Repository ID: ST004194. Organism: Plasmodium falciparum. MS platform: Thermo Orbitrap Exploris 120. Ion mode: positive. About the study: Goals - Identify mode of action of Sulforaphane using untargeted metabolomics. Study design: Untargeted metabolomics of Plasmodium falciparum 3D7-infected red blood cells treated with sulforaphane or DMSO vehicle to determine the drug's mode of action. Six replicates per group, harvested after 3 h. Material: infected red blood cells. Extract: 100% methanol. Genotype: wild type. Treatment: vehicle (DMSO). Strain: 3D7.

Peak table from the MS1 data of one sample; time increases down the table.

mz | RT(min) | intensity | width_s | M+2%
772.621 | 3.97 | 2.2e6 | 107 | -
662.572 | 3.97 | 1.9e6 | 70 | -
760.657 | 3.97 | 1.3e6 | 10 | -
72.081 | 3.97 | 1.2e6 | 112 | -
840.576 | 3.97 | 5.2e5 | 15 | -
174.055 | 3.97 | 4.8e5 | 34 | -
788.526 | 3.97 | 3.7e5 | 15 | -
606.554 | 3.97 | 2.6e5 | 10 | -
777.610 | 3.99 | 1.1e6 | 19 | -
882.607 | 3.99 | 5.2e5 | 37 | -
194.118 | 3.99 | 3.5e5 | 15 | -
626.571 | 3.99 | 2.9e5 | 6 | -
787.557 | 4.00 | 5.8e5 | 44 | -
684.556 | 4.00 | 3.7e5 | 12 | -
753.562 | 4.02 | 2.2e6 | 84 | -
750.592 | 4.02 | 9.5e5 | 58 | -
90.291 | 4.02 | 5.6e5 | 14 | -
151.096 | 4.03 | 9.9e5 | 24 | -
760.669 | 4.03 | 7.8e5 | 10 | -
824.616 | 4.03 | 4.1e5 | 11 | -
762.548 | 4.03 | 3.9e5 | 17 | -
168.123 | 4.05 | 4.7e5 | 8 | -
763.532 | 4.05 | 2.9e5 | 16 | -
810.653 | 4.05 | 2.8e5 | 12 | -
190.148 | 4.06 | 3.8e5 | 5 | -
383.218 | 4.06 | 3.6e5 | 35 | -
721.594 | 4.06 | 3.6e5 | 44 | -
613.560 | 4.08 | 1.5e6 | 48 | -
760.488 | 4.08 | 8.6e5 | 25 | -
748.619 | 4.08 | 6.4e5 | 3 | -
166.089 | 4.08 | 4.6e5 | 25 | -
794.590 | 4.08 | 4.5e5 | 19 | -
79.950 | 4.08 | 4.2e5 | 74 | -
578.522 | 4.08 | 3.8e5 | 26 | -
114.091 | 4.08 | 3.3e5 | 20 | -
70.953 | 4.08 | 2.8e5 | 53 | -
178.144 | 4.08 | 2.6e5 | 14 | -
803.636 | 4.09 | 1.6e6 | 89 | -
770.605 | 4.09 | 1.1e6 | 51 | -
79.838 | 4.09 | 1.0e6 | 73 | -
786.562 | 4.09 | 8.6e5 | 45 | -
758.223 | 4.09 | 6.2e5 | 12 | -
689.592 | 4.09 | 6.1e5 | 47 | -
735.629 | 4.09 | 5.1e5 | 16 | -
82.729 | 4.09 | 4.9e5 | 70 | -
659.544 | 4.09 | 3.8e5 | 18 | -
85.395 | 4.09 | 2.8e5 | 50 | -
787.530 | 4.09 | 2.5e5 | 8 | -
761.552 | 4.11 | 1.6e6 | 12 | -
777.563 | 4.11 | 7.0e5 | 23 | -
616.177 | 4.11 | 4.1e5 | 12 | -
825.685 | 4.11 | 3.1e5 | 5 | -
760.462 | 4.12 | 4.2e5 | 15 | -
213.098 | 4.14 | 1.8e6 | 79 | -
688.587 | 4.14 | 9.1e5 | 51 | -
343.198 | 4.14 | 5.1e5 | 19 | -
789.679 | 4.14 | 4.9e5 | 10 | -
190.148 | 4.14 | 4.1e5 | 6 | -
822.635 | 4.14 | 2.8e5 | 13 | -
828.703 | 4.14 | 2.6e5 | 5 | -
85.172 | 4.14 | 2.4e5 | 14 | -
814.630 | 4.15 | 2.7e6 | 139 | -
792.629 | 4.15 | 1.3e6 | 74 | -
647.617 | 4.15 | 5.2e5 | 90 | -
755.576 | 4.15 | 3.2e5 | 17 | -
780.590 | 4.17 | 1.1e6 | 72 | -
882.607 | 4.17 | 5.2e5 | 16 | -
824.617 | 4.17 | 4.0e5 | 27 | -
117.139 | 4.18 | 2.2e6 | 98 | -
759.224 | 4.18 | 4.4e5 | 17 | -
733.591 | 4.18 | 3.8e5 | 46 | -
87.959 | 4.18 | 2.7e5 | 17 | -
168.123 | 4.18 | 2.5e5 | 5 | -
761.634 | 4.20 | 1.6e6 | 12 | -
90.291 | 4.20 | 5.7e5 | 9 | -
717.563 | 4.20 | 3.3e5 | 9 | -
800.617 | 4.22 | 2.1e6 | 77 | -
815.637 | 4.22 | 1.4e6 | 92 | -
90.067 | 4.22 | 9.0e5 | 6 | -
224.128 | 4.22 | 5.9e5 | 30 | -
765.608 | 4.22 | 5.2e5 | 27 | -
698.255 | 4.22 | 4.5e5 | 25 | -
726.544 | 4.22 | 2.9e5 | 13 | -
365.207 | 4.22 | 2.5e5 | 8 | -
145.097 | 4.22 | 2.4e5 | 5 | -
817.652 | 4.23 | 1.3e6 | 100 | -
781.594 | 4.23 | 8.4e5 | 35 | -
339.289 | 4.23 | 5.5e5 | 5 | -
113.107 | 4.23 | 5.4e5 | 26 | -
189.123 | 4.23 | 3.5e5 | 29 | -
760.746 | 4.23 | 2.8e5 | 13 | -
788.578 | 4.26 | 1.8e6 | 19 | -
646.614 | 4.26 | 1.0e6 | 64 | -
760.513 | 4.28 | 8.9e5 | 30 | -
760.669 | 4.28 | 7.0e5 | 27 | -
729.563 | 4.28 | 4.5e5 | 38 | -
171.113 | 4.29 | 1.5e6 | 52 | -
194.085 | 4.29 | 4.6e5 | 29 | -
162.149 | 4.29 | 4.3e5 | 55 | -
971.673 | 4.29 | 4.1e5 | 8 | -
90.067 | 4.31 | 7.6e5 | 10 | -
760.500 | 4.31 | 7.5e5 | 18 | -
795.610 | 4.31 | 4.1e5 | 5 | -
738.582 | 4.31 | 4.0e5 | 13 | -
650.635 | 4.31 | 4.0e5 | 20 | -
840.576 | 4.31 | 3.8e5 | 5 | -
389.812 | 4.31 | 2.7e5 | 7 | -
194.118 | 4.31 | 2.4e5 | 8 | -
641.592 | 4.32 | 8.3e5 | 19 | -
128.071 | 4.32 | 4.3e5 | 65 | -
133.133 | 4.32 | 3.3e5 | 38 | -
788.527 | 4.34 | 4.3e5 | 19 | -
767.580 | 4.34 | 2.5e5 | 15 | -
87.848 | 4.35 | 1.6e6 | 101 | -
90.410 | 4.35 | 1.6e6 | 38 | -
86.179 | 4.35 | 6.6e5 | 37 | -
74.096 | 4.35 | 5.8e5 | 57 | -
760.220 | 4.35 | 3.3e5 | 15 | -
538.163 | 4.35 | 2.9e5 | 13 | -
760.656 | 4.37 | 7.1e5 | 18 | -
620.598 | 4.37 | 4.7e5 | 14 | -
614.563 | 4.37 | 4.3e5 | 71 | -
190.148 | 4.37 | 3.8e5 | 23 | -
684.556 | 4.37 | 3.6e5 | 6 | -
625.236 | 4.37 | 3.3e5 | 16 | -
774.637 | 4.38 | 1.1e6 | 80 | -
761.647 | 4.38 | 7.9e5 | 25 | -
760.488 | 4.38 | 5.9e5 | 11 | -
748.619 | 4.38 | 5.4e5 | 25 | -
440.251 | 4.38 | 3.2e5 | 10 | -
212.099 | 4.38 | 2.6e5 | 13 | -
630.618 | 4.40 | 4.9e5 | 17 | -
84.845 | 4.40 | 3.2e5 | 61 | -
789.680 | 4.41 | 5.5e5 | 12 | -
816.648 | 4.43 | 2.5e6 | 99 | -
787.530 | 4.43 | 3.1e5 | 10 | -
759.610 | 4.46 | 7.0e5 | 29 | -
219.134 | 4.46 | 2.6e5 | 34 | -
726.544 | 4.47 | 2.5e5 | 18 | -
640.589 | 4.49 | 1.6e6 | 46 | -
761.529 | 4.49 | 6.7e5 | 48 | -
819.666 | 4.49 | 6.5e5 | 57 | -
664.589 | 4.49 | 5.6e5 | 8 | -
222.112 | 4.49 | 4.6e5 | 15 | -
330.337 | 4.49 | 4.0e5 | 10 | -
87.177 | 4.50 | 8.3e5 | 4 | -
90.067 | 4.50 | 5.9e5 | 13 | -
754.574 | 4.50 | 5.7e5 | 11 | -
703.545 | 4.50 | 3.8e5 | 22 | -
782.605 | 4.50 | 3.2e5 | 26 | -
824.652 | 4.50 | 2.6e5 | 15 | -
755.541 | 4.50 | 2.5e5 | 5 | -
648.629 | 4.52 | 2.1e6 | 77 | -
764.604 | 4.52 | 1.7e6 | 14 | -
839.565 | 4.52 | 2.4e5 | 5 | -
761.542 | 4.55 | 1.4e6 | 7 | -
118.086 | 4.55 | 1.3e6 | 128 | -
719.576 | 4.55 | 4.0e5 | 31 | -
369.384 | 4.55 | 2.9e5 | 29 | -
775.641 | 4.57 | 6.7e5 | 76 | -
89.071 | 4.57 | 3.2e5 | 29 | -
100.076 | 4.57 | 2.8e5 | 9 | -
760.681 | 4.60 | 3.1e5 | 9 | -
760.657 | 4.61 | 6.9e5 | 4 | -
626.571 | 4.61 | 3.2e5 | 7 | -
818.664 | 4.63 | 1.1e6 | 63 | -
705.590 | 4.63 | 8.7e5 | 8 | -
84.398 | 4.63 | 7.3e5 | 54 | -
82.953 | 4.63 | 6.1e5 | 8 | -
721.594 | 4.63 | 3.7e5 | 6 | -
971.673 | 4.63 | 3.4e5 | 36 | -
840.640 | 4.63 | 3.3e5 | 26 | -
764.606 | 4.64 | 1.5e6 | 37 | -
749.625 | 4.64 | 3.5e5 | 41 | -
788.514 | 4.64 | 3.0e5 | 14 | -
665.590 | 4.64 | 2.9e5 | 19 | -
383.331 | 4.64 | 2.4e5 | 22 | -
239.139 | 4.64 | 2.3e5 | 17 | -
720.554 | 4.66 | 2.1e6 | 51 | -
314.280 | 4.69 | 6.3e5 | 41 | -
754.566 | 4.69 | 4.2e5 | 9 | -
843.728 | 4.69 | 3.0e5 | 16 | -
222.112 | 4.69 | 2.8e5 | 13 | -
194.118 | 4.69 | 2.7e5 | 9 | -
104.071 | 4.70 | 8.0e5 | 90 | -
213.123 | 4.72 | 2.5e5 | 45 | -
754.574 | 4.73 | 3.9e5 | 23 | -
761.647 | 4.75 | 5.0e5 | 40 | -
789.678 | 4.75 | 4.4e5 | 8 | -
687.200 | 4.75 | 2.9e5 | 25 | -
87.177 | 4.76 | 5.9e5 | 11 | -
840.644 | 4.76 | 2.5e5 | 5 | -
708.545 | 4.76 | 2.3e5 | 16 | -
719.576 | 4.78 | 3.2e5 | 6 | -
190.148 | 4.78 | 2.3e5 | 9 | -
760.526 | 4.79 | 8.0e5 | 5 | -
183.160 | 4.79 | 3.5e5 | 27 | -
795.610 | 4.79 | 3.3e5 | 6 | -
634.649 | 4.79 | 3.2e5 | 12 | -
440.251 | 4.79 | 2.8e5 | 14 | -
